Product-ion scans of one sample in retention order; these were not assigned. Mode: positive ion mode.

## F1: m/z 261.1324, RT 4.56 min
{(261.1327, 100) (175.0870, 14) (215.9002, 10) (248.9432, 9) (233.1332, 8) (211.1165, 7) (125.0428, 6) (237.1310, 6) (251.1233, 6) (232.9394, 6) (165.0573, 5) (228.1758, 4) (143.1237, 3) (218.1106, 2) (245.7333, 1)}

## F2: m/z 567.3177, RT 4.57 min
{(567.3187, 100) (565.3077, 50) (565.3625, 43) (251.1260, 22) (565.4376, 18) (385.1393, 16) (267.0918, 15) (293.1458, 15) (564.3511, 15) (164.0610, 14) (371.1521, 13) (235.0822, 13) (335.1146, 13) (544.4908, 13) (449.2838, 12) (456.0627, 12) (325.3743, 11) (489.2765, 11) (350.3904, 11) (357.1029, 10) (282.8513, 10) (305.1208, 10) (197.0475, 10) (367.2132, 10) (207.0898, 10) (423.2757, 10) (311.9081, 10) (350.1632, 10)}

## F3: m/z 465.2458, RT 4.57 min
{(465.2464, 100) (463.2245, 84) (463.2996, 56) (463.2672, 40) (387.8857, 25) (333.1709, 25) (428.8484, 25) (410.8391, 23) (265.1392, 20) (405.3875, 18) (309.1668, 17) (237.0746, 16) (333.1318, 16) (110.0719, 14) (241.1072, 14) (454.1617, 14) (291.1602, 14) (325.0777, 14) (325.6693, 13) (299.2364, 13) (340.1570, 12) (388.3872, 12) (324.1497, 12) (356.8072, 12) (390.3759, 12) (374.8170, 12) (195.0950, 12) (253.1549, 12)}

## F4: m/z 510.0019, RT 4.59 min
{(507.5088, 100) (508.2517, 35) (507.2610, 33) (508.0020, 31) (507.2884, 29) (99.0428, 27) (451.4862, 26) (508.4942, 24) (498.4821, 23) (105.0765, 22) (508.3054, 21) (211.0674, 21) (467.6682, 21) (288.1198, 20) (129.0469, 19) (499.1707, 18) (404.2493, 18) (191.0701, 18) (333.1391, 18) (495.2583, 18) (305.9868, 18) (340.1790, 18) (503.3095, 17) (225.1440, 17) (441.0391, 17) (349.1816, 16) (183.1008, 16) (391.8896, 16)}

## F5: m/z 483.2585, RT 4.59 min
{(481.2349, 100) (123.0423, 72) (481.2682, 67) (464.8669, 65) (419.2480, 55) (480.2602, 53) (266.1172, 49) (428.7821, 46) (410.8446, 44) (265.1398, 41) (119.0896, 41) (248.0967, 41) (437.3590, 41) (270.0435, 40) (338.2060, 40) (309.7586, 39) (259.1583, 39) (237.0600, 38) (271.9255, 38) (189.0923, 38) (254.0348, 37) (287.0206, 36) (463.2708, 35) (327.1389, 35) (278.1119, 34) (367.0385, 34) (475.3912, 34) (480.7856, 34)}

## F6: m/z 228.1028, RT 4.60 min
{(209.9540, 100) (149.0198, 26) (228.1008, 26) (109.0174, 25) (95.0846, 22) (209.1518, 22) (124.0887, 22) (173.1193, 21) (127.1094, 18) (113.0540, 17) (123.1139, 15) (217.0773, 14) (168.9257, 14) (191.9362, 11) (199.0930, 7)}

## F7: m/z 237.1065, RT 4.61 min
{(125.0950, 100) (123.0438, 91) (205.0012, 83) (167.0397, 82) (128.0502, 79) (218.0459, 73) (182.9343, 72) (203.1066, 70) (211.1082, 70) (152.0577, 69) (183.0870, 67) (185.0913, 67) (169.0746, 62) (201.1659, 61) (229.1407, 61) (219.0901, 58) (228.0972, 56) (159.0800, 55) (225.0811, 54) (228.0632, 54) (230.0872, 53) (215.0081, 52) (145.0995, 46) (227.0645, 46) (220.0968, 45) (135.0756, 41) (214.9257, 40) (179.0377, 17)}

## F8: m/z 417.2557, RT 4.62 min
{(245.1381, 100) (417.2583, 86) (399.2338, 56) (227.1237, 55) (229.1348, 46) (125.0990, 35) (400.2398, 21) (414.8839, 21) (415.2201, 21) (183.9058, 17) (215.1494, 16) (247.1491, 16) (151.0663, 15) (97.0610, 14) (228.1277, 14) (265.1628, 14) (253.1843, 14) (285.1531, 13) (299.9774, 13) (109.1006, 12) (175.0918, 12) (267.0680, 12) (378.6581, 12) (227.0533, 12) (303.0492, 12) (361.1989, 12) (121.0872, 12) (372.6850, 12)}

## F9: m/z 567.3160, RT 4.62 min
{(567.3145, 100) (251.1226, 57) (565.2942, 50) (565.3704, 48) (564.3470, 45) (271.0783, 23) (223.0922, 17) (511.2808, 15) (441.4848, 15) (265.1423, 14) (413.0502, 14) (306.1428, 13) (309.1578, 13) (550.6878, 13) (222.0872, 13) (439.7238, 13) (194.9077, 13) (547.8154, 13) (378.8699, 13) (227.0220, 12) (336.0957, 12) (565.6734, 12) (417.2354, 12) (417.1545, 12) (461.1152, 12) (249.1620, 11) (283.1531, 11) (308.1541, 11)}

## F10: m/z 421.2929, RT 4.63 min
{(421.2908, 100) (419.2782, 44) (419.2391, 29) (403.2795, 7) (365.1208, 5) (416.8426, 4) (266.9582, 4) (319.1827, 4) (368.8548, 4) (411.7341, 4) (159.0743, 4) (192.0912, 4) (330.1412, 4) (123.0436, 3) (169.0780, 3) (360.0603, 3) (378.3002, 3) (374.2347, 3) (393.2303, 3) (268.1504, 3) (124.0434, 3) (321.8926, 3) (197.0493, 3) (81.0752, 3) (167.0744, 3) (185.0934, 3) (337.8872, 3) (316.2994, 3)}

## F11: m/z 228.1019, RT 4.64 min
{(217.1096, 100) (209.0502, 77) (216.1036, 70) (195.0987, 53) (150.9169, 51) (136.0789, 48) (123.1162, 41) (209.9498, 39) (183.0240, 38) (211.1330, 36) (188.9792, 35) (204.9474, 34) (217.0768, 30) (127.1100, 28) (169.0934, 15) (205.9360, 11)}

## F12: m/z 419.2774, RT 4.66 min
{(419.2766, 100) (417.2626, 23) (417.2287, 13) (399.2359, 13) (227.1354, 13) (189.1101, 11) (191.0684, 9) (171.1014, 9) (229.1466, 8) (321.1771, 8) (367.0050, 7) (200.1152, 7) (230.1444, 6) (388.9286, 6) (219.9882, 6) (407.8658, 6) (185.0925, 6) (293.1288, 6) (275.0672, 6) (332.0484, 6) (149.0984, 6) (171.1470, 6) (378.3304, 5) (231.8956, 5) (297.1052, 5) (355.6526, 5) (391.8525, 5) (89.0557, 5)}

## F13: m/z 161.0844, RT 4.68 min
{(143.9967, 100) (125.9841, 61) (156.0362, 44) (99.9874, 39) (141.9629, 36) (119.0547, 35) (113.9600, 34) (131.9729, 31) (138.0241, 27) (133.0713, 20) (144.0425, 9)}

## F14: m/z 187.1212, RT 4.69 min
{(187.1215, 100) (176.0968, 21) (177.1111, 15) (165.9809, 15) (170.9712, 14) (175.9540, 14) (135.1159, 12) (107.0868, 12)}

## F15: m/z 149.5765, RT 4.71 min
{(127.0126, 100) (102.9688, 50) (130.9676, 47) (118.0075, 36) (134.0094, 31) (103.0715, 8) (132.0182, 6)}

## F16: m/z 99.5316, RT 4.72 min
{(88.0227, 100) (79.0183, 38) (87.0036, 15) (97.0266, 10) (97.0125, 8) (90.9453, 7) (84.1061, 1)}

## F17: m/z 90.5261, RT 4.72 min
{(88.0246, 100) (79.0184, 33) (74.9735, 14) (79.5167, 3)}

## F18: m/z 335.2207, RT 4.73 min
{(335.2188, 100) (333.2033, 4) (179.0566, 2) (279.8975, 2) (227.1076, 2) (180.0778, 2) (297.0978, 2) (247.0827, 2) (268.9870, 2) (290.8929, 2) (232.1346, 2) (292.1599, 2) (307.1428, 2) (201.0798, 2) (254.8752, 2) (245.1422, 2) (301.1825, 1) (292.2353, 1) (289.2014, 1) (99.0786, 1) (272.0861, 1) (312.9190, 1) (318.1595, 1) (211.1655, 1) (145.0989, 1) (315.9287, 1) (243.0527, 1) (259.0857, 1)}

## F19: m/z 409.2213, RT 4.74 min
{(409.2187, 100) (407.2456, 19) (388.8888, 13) (310.1985, 11) (236.1303, 11) (368.8817, 10) (388.1762, 10) (180.0872, 10) (282.1241, 10) (196.9131, 10) (271.1726, 9) (195.1163, 9) (389.2267, 9) (390.2265, 9) (400.4011, 9) (151.1115, 9) (329.1693, 9) (241.9322, 9) (197.0977, 9) (365.1976, 9) (181.0821, 8) (195.0596, 8) (210.1200, 8) (235.0554, 8) (332.4058, 8) (385.1387, 8) (97.0325, 8) (403.1943, 8)}

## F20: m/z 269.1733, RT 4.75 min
{(269.1746, 100) (223.1288, 43) (250.9412, 18) (247.0887, 12) (248.9471, 11) (252.9608, 11) (184.0764, 9) (234.9493, 9) (263.0543, 8) (224.1377, 8) (165.0123, 8) (212.9185, 8) (227.0983, 8) (190.9960, 8) (211.0920, 8) (163.0824, 7) (259.1467, 7) (111.0851, 7) (231.0591, 6) (254.8710, 6) (232.9280, 5) (199.0232, 5) (239.0240, 5) (139.1122, 5) (227.0363, 4) (127.0054, 3) (184.1028, 3) (267.1626, 2)}

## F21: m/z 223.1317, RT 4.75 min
{(223.1295, 100) (204.0899, 9) (177.0516, 8) (209.9495, 8) (95.0877, 7) (182.9358, 7) (191.9415, 7) (156.9140, 6) (97.1005, 6) (182.0906, 5) (220.0598, 5) (135.0805, 5) (219.0918, 5) (109.0978, 5) (149.0507, 5) (170.9619, 5) (188.9285, 5)}

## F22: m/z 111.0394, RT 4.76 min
{(97.0276, 100) (88.0237, 74) (91.0273, 37) (103.0318, 27) (99.0096, 26) (101.0857, 25) (108.9233, 10)}

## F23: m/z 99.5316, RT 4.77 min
{(88.0247, 100) (97.0296, 30) (79.0185, 18) (87.9511, 14) (91.0256, 13) (80.9928, 13)}

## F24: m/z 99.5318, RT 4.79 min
{(97.0289, 100) (88.0222, 77) (79.0192, 56) (87.9610, 20) (93.9146, 11)}

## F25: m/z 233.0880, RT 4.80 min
{(97.9926, 100) (133.0666, 63) (185.0955, 62) (157.0672, 56) (211.0710, 54) (204.0628, 48) (216.0571, 47) (155.0511, 47) (162.0683, 47) (222.0751, 46) (201.0699, 42) (214.1001, 42) (191.9441, 42) (201.0938, 42) (205.0634, 42) (209.0452, 41) (161.0702, 40) (215.0192, 40) (181.0947, 39) (193.0850, 39) (218.0716, 38) (195.0701, 35) (207.0935, 35) (219.0534, 34) (167.0273, 33) (213.1271, 30) (198.9263, 28)}

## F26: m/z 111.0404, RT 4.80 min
{(88.0223, 100) (97.0307, 44) (91.0291, 34) (99.0174, 31) (79.0157, 18)}

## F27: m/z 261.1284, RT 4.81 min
{(261.1317, 100) (240.0541, 16) (256.9255, 13) (230.1232, 12) (209.0710, 10) (191.0363, 9) (227.0619, 9) (210.1083, 9) (129.0567, 9) (149.0951, 8) (223.1397, 8) (257.9338, 8) (251.1460, 8) (101.0606, 8) (211.9993, 8) (202.1192, 7) (176.0256, 7) (225.1283, 6) (159.1157, 6) (217.1054, 6) (149.0575, 5) (233.2304, 5) (209.0258, 5) (175.0280, 5) (257.0798, 5) (147.0227, 5) (133.0847, 4) (139.0390, 3)}

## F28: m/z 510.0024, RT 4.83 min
{(507.5012, 100) (507.2925, 69) (498.4944, 61) (508.3307, 39) (508.3021, 39) (99.0453, 23) (498.5984, 21) (500.0131, 21) (375.1859, 21) (477.2395, 20) (339.9451, 19) (193.1584, 19) (190.1025, 18) (283.0876, 18) (342.9193, 17) (252.1330, 17) (433.3606, 17) (321.9286, 17) (357.1610, 16) (508.2585, 16) (367.1582, 16) (449.1676, 15) (264.1721, 15) (457.3745, 15) (314.2274, 15) (360.1746, 15) (318.1263, 15) (491.2520, 15)}

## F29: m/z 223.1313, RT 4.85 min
{(223.1321, 100) (167.1003, 12) (151.0494, 12) (185.0531, 11) (120.0917, 10) (197.1060, 10) (199.1482, 9) (98.9712, 8) (173.9284, 7) (189.0442, 7) (99.0411, 6) (177.0648, 6) (202.9526, 5) (184.9372, 5)}

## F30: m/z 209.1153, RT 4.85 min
{(209.1160, 100) (149.1349, 19) (196.0672, 18) (121.0988, 13) (151.1077, 13) (173.9328, 12) (95.0461, 11) (207.1016, 11) (120.0924, 11) (125.0643, 11) (165.0109, 10) (107.0873, 10) (186.8787, 7) (190.9637, 4) (94.9760, 2)}

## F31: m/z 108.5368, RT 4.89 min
{(99.5310, 100) (108.5376, 53) (98.5114, 40) (97.5148, 22) (90.5244, 20) (89.9626, 12) (88.0242, 11) (97.0360, 10) (77.5862, 4) (77.6562, 3)}

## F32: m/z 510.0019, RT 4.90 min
{(507.4958, 100) (508.3156, 68) (451.4854, 64) (337.1699, 59) (507.2887, 59) (229.9188, 53) (507.2496, 50) (498.9901, 45) (339.3304, 44) (249.8945, 43) (338.1414, 42) (421.7102, 42) (401.2642, 41) (411.2611, 41) (217.0681, 38) (418.4690, 38) (355.2567, 37) (223.1488, 37) (299.1193, 37) (462.9726, 37) (375.1981, 36) (347.1848, 36) (277.1033, 35) (351.2147, 35) (391.7125, 35) (500.1708, 34) (155.1025, 33) (433.2529, 33)}

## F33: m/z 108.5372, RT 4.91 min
{(79.0175, 100) (96.0094, 55) (89.0272, 53) (87.0046, 32) (95.0307, 11) (99.9855, 9)}

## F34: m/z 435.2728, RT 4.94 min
{(435.2746, 100) (433.2570, 41) (363.2169, 6) (433.2189, 6) (95.0829, 5) (245.0740, 5) (335.2135, 4) (417.2656, 4) (432.7105, 4) (341.1215, 4) (249.0730, 4) (325.6986, 4) (340.1807, 4) (276.1745, 4) (421.1790, 4) (421.6634, 4) (334.2056, 3) (305.0940, 3) (285.0959, 3) (425.2044, 3) (369.8784, 3) (123.0620, 3) (98.1210, 3) (433.1869, 3) (154.9446, 3) (177.1286, 3) (244.9108, 3) (395.2032, 3)}

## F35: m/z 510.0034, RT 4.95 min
{(507.5045, 100) (498.4903, 98) (451.4842, 53) (299.1008, 51) (509.9972, 44) (508.0012, 44) (147.1211, 43) (506.8185, 35) (507.3271, 35) (213.0518, 34) (250.9136, 33) (359.0811, 32) (230.1287, 32) (394.3174, 32) (267.1499, 31) (258.1088, 30) (263.8356, 30) (478.6777, 30) (351.1714, 29) (491.2733, 29) (448.1538, 28) (273.1047, 28) (408.1897, 28) (315.6810, 27) (136.0787, 27) (283.1506, 26) (507.8103, 26) (374.2138, 26)}

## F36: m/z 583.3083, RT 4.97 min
{(583.3086, 100) (581.3078, 38) (580.3382, 19) (581.3655, 17) (395.2061, 14) (125.0947, 14) (532.7615, 12) (441.8221, 12) (450.3284, 12) (518.8135, 12) (209.0572, 11) (398.8493, 11) (399.3599, 11) (367.1867, 11) (487.1414, 11) (111.0428, 11) (453.7971, 10) (280.1611, 10) (517.2982, 10) (198.0505, 9) (353.1508, 9) (399.8698, 9) (484.7973, 9) (487.8082, 9) (217.0942, 9) (403.8133, 9) (453.1349, 9) (293.1306, 9)}

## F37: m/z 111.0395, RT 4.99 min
{(99.5316, 100) (108.5368, 75) (97.0278, 35) (100.0370, 33) (89.5054, 29) (81.5210, 25) (98.5116, 24) (90.5261, 24) (74.9740, 15) (108.4667, 4)}

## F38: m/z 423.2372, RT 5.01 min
{(423.2343, 100) (421.2557, 32) (421.2906, 15) (368.8727, 6) (251.1264, 6) (347.1801, 6) (337.1057, 5) (361.2025, 5) (388.2194, 5) (404.1768, 5) (367.2655, 5) (75.0437, 5) (333.8261, 5) (219.0932, 4) (299.6799, 4) (347.2527, 4) (337.6839, 4) (375.2218, 4) (403.2535, 4) (252.1508, 4) (119.0870, 4) (246.0751, 4) (257.2351, 4) (211.0961, 4) (421.3438, 4) (342.8213, 4) (361.2756, 4) (399.1523, 3)}

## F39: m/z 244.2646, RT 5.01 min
{(244.2635, 100) (240.9380, 10) (233.1095, 9) (208.9313, 7) (229.0719, 7) (210.0952, 6) (201.0936, 6) (201.0684, 6) (198.8987, 5) (226.2574, 4) (226.1053, 4) (232.9358, 4) (203.0136, 4) (201.8188, 2)}

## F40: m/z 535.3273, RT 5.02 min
{(535.3246, 100) (533.3068, 94) (265.1409, 12) (319.1953, 11) (361.2043, 11) (533.3930, 11) (334.1707, 10) (493.2388, 10) (446.8484, 9) (392.8112, 9) (518.3209, 9) (333.1663, 9) (366.8714, 8) (527.2745, 8) (433.1859, 8) (527.4921, 8) (372.8369, 8) (313.1277, 8) (443.1823, 7) (435.9741, 7) (310.1109, 7) (393.1668, 7) (533.2363, 7) (196.1009, 7) (420.4833, 7) (185.0801, 7) (189.0368, 7) (509.2369, 7)}

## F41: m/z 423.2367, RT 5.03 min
{(423.2345, 100) (421.2588, 42) (223.1288, 6) (183.1327, 4) (162.0612, 4) (280.1436, 3) (273.1063, 3) (220.1018, 3) (291.1556, 3) (417.2067, 3) (163.0694, 3) (360.2019, 3) (97.0647, 3) (195.0977, 3) (289.1433, 3) (405.2492, 3) (305.0659, 3) (415.7398, 3) (364.2101, 3) (377.2273, 3) (253.2208, 3) (263.0884, 3) (402.1812, 3) (84.0858, 3) (397.3433, 3) (342.1224, 3) (407.1256, 3) (223.0632, 3)}

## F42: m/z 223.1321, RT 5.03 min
{(223.1320, 100) (212.1256, 15) (204.1117, 12) (184.9414, 11) (139.0779, 10) (154.9543, 9) (194.0437, 8) (202.0953, 7) (199.0319, 6) (200.9410, 3)}

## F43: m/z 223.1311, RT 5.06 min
{(223.1296, 100) (201.1099, 17) (99.0785, 14) (202.9477, 13) (170.0931, 13) (210.9480, 13) (193.9599, 11) (181.0891, 10) (181.1210, 10) (168.9846, 9) (211.9448, 9) (212.0971, 9) (173.9310, 9) (198.9532, 8) (149.1788, 5) (215.0296, 4) (164.0032, 2) (174.1011, 2)}

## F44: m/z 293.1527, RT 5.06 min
{(291.1879, 100) (263.0831, 100) (277.2145, 85) (273.1258, 75) (95.0509, 75) (233.9076, 74) (285.1361, 63) (235.1105, 54) (200.0843, 52) (281.9262, 52) (281.0943, 51) (227.0589, 49) (193.1059, 48) (277.0909, 48) (254.9174, 44) (174.0824, 42) (235.0845, 42) (250.0822, 41) (121.1006, 40) (274.1702, 39) (187.1462, 39) (269.1063, 39) (248.1247, 38) (217.8981, 38) (280.0948, 37) (163.1090, 36) (217.0779, 36) (181.0601, 35)}

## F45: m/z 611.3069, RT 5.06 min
{(611.3035, 100) (609.3173, 27) (528.4854, 12) (609.3870, 12) (407.2000, 12) (535.3096, 12) (405.2943, 10) (171.1049, 10) (423.2071, 10) (523.4207, 10) (141.1289, 10) (451.2816, 10) (127.0794, 9) (415.1919, 9) (134.1033, 9) (412.8418, 9) (324.0270, 9) (373.1469, 9) (397.1949, 9) (389.8450, 8) (425.1639, 8) (211.0585, 8) (227.1350, 8) (182.0802, 8) (609.0492, 8) (468.6948, 8) (525.7516, 8) (608.3595, 8)}

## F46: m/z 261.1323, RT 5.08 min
{(261.1288, 100) (253.0833, 12) (193.9421, 11) (133.0277, 10) (210.1033, 9) (230.0941, 9) (167.0936, 8) (201.1591, 8) (227.1080, 7) (243.0945, 7) (213.1654, 7) (241.0730, 7) (84.9583, 6) (189.0056, 6) (211.0605, 5) (182.0831, 2)}

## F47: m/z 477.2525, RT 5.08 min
{(177.0533, 100) (475.2671, 93) (475.3085, 56) (305.1296, 42) (269.0323, 35) (422.8777, 35) (309.1247, 32) (119.0826, 31) (419.8346, 31) (109.0359, 29) (221.1044, 28) (387.1300, 28) (193.0989, 28) (258.0783, 27) (370.2139, 27) (292.9005, 26) (391.1628, 26) (378.1202, 25) (163.0687, 25) (247.0898, 25) (295.8677, 25) (268.0607, 24) (215.0591, 23) (464.5201, 23) (133.1036, 23) (293.1703, 23) (349.1725, 22) (255.1212, 22)}

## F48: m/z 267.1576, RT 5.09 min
{(267.1538, 100) (248.9426, 30) (209.1195, 27) (191.1824, 25) (208.1102, 24) (135.0825, 23) (259.1402, 23) (230.8963, 22) (230.9315, 21) (133.0163, 21) (248.0998, 20) (212.9125, 19) (134.1038, 18) (245.1138, 18) (217.0755, 18) (193.1206, 18) (203.1508, 18) (172.0722, 16) (185.1167, 16) (249.0713, 15) (251.1122, 15) (89.0588, 15) (249.1538, 15) (243.0570, 14) (150.1001, 13) (239.1995, 12) (191.0769, 12) (231.0747, 12)}

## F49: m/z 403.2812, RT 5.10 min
{(403.2799, 100) (345.2411, 17) (401.2302, 9) (335.1609, 7) (401.1855, 6) (357.8864, 6) (401.2648, 6) (377.1206, 5) (349.1637, 5) (263.1047, 5) (369.1386, 5) (366.6643, 5) (213.0759, 5) (165.0952, 4) (345.0731, 4) (385.2023, 4) (383.1760, 4) (363.2118, 4) (194.9079, 4) (142.0234, 4) (390.8923, 4) (247.0828, 4) (327.1224, 4) (384.6815, 4) (370.1037, 4) (107.0751, 4) (277.1017, 4) (368.1814, 4)}

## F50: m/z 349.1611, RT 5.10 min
{(125.0957, 100) (263.0830, 89) (340.1652, 86) (269.9135, 82) (180.0763, 72) (347.1919, 61) (281.0824, 60) (313.1750, 54) (347.2549, 48) (227.0535, 48) (251.1488, 46) (179.0419, 45) (264.1314, 45) (286.1523, 45) (251.9079, 43) (123.0215, 41) (306.8727, 41) (177.0532, 39) (161.0102, 38) (325.1735, 38) (165.1327, 37) (245.0788, 37) (305.0965, 37) (149.0993, 36) (199.0676, 36) (179.1060, 35) (305.1530, 34) (105.0663, 34)}

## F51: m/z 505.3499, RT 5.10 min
{(505.3484, 100) (503.3316, 32) (503.2587, 17) (487.3397, 15) (175.1086, 12) (277.1420, 9) (420.1582, 7) (402.8320, 7) (445.2435, 7) (456.1245, 7) (426.8262, 7) (447.2643, 6) (395.7862, 6) (295.1253, 6) (441.4877, 6) (488.8150, 6) (486.3303, 6) (125.0963, 6) (440.2469, 6) (218.1652, 6) (488.3519, 6) (232.2727, 6) (452.7804, 6) (403.6703, 6) (329.9036, 5) (421.7094, 5) (131.0871, 5) (208.0947, 5)}

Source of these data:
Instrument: maXis
Study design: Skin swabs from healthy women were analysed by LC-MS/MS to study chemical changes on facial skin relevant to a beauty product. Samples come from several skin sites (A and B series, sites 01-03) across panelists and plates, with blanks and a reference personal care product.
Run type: blank
Method: C18 reverse phase, ESI positive, maXis
Project: Shiseido skin samples
